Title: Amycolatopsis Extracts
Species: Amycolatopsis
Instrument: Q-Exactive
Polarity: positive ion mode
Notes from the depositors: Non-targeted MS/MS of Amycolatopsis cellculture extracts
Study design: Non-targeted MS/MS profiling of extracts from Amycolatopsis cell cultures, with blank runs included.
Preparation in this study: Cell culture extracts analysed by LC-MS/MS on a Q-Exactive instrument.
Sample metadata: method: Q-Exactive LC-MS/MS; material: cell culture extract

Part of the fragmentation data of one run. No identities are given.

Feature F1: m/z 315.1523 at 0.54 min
251.100 / 100
283.126 / 89
315.152 / 59

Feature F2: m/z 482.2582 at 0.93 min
450.233 / 100
482.259 / 75
305.159 / 12
263.148 / 9
284.091 / 9
302.102 / 7

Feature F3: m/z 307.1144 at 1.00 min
307.115 / 100
188.071 / 12
284.093 / 4
289.119 / 3
154.086 / 3
248.136 / 3
198.111 / 2

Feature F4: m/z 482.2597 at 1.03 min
450.233 / 100
482.259 / 72
305.158 / 11
263.148 / 11

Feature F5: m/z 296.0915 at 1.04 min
164.093 / 100
84.960 / 29
273.076 / 22
291.086 / 17
245.082 / 11
263.092 / 6

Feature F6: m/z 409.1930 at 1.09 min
188.071 / 100
205.098 / 26
146.060 / 21
263.148 / 18
281.158 / 4
144.081 / 4
264.132 / 3

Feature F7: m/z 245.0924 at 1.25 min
203.082 / 100
175.087 / 80
91.054 / 74
245.095 / 71
130.065 / 48
157.076 / 26
86.097 / 17
158.060 / 14
120.081 / 13
147.092 / 11

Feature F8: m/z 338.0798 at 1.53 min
315.064 / 100
271.074 / 92
297.053 / 74
253.063 / 63
269.058 / 24
287.069 / 18
227.011 / 9
291.897 / 8
245.022 / 8
267.042 / 6

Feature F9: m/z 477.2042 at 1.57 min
299.091 / 100
317.103 / 34
84.960 / 27
271.096 / 15
281.080 / 12
289.108 / 7
166.054 / 6
299.124 / 3
265.122 / 3

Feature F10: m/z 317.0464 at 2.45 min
137.023 / 100
163.020 / 17
181.030 / 17
317.046 / 9

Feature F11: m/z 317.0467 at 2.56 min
137.023 / 100
181.030 / 18
163.020 / 18
317.046 / 10
120.081 / 5
86.097 / 3

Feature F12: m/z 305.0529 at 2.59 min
305.053 / 100
174.066 / 20
188.071 / 5
152.071 / 3
259.107 / 2
159.093 / 1
154.084 / 1
274.035 / 1
130.065 / 1
195.020 / 1
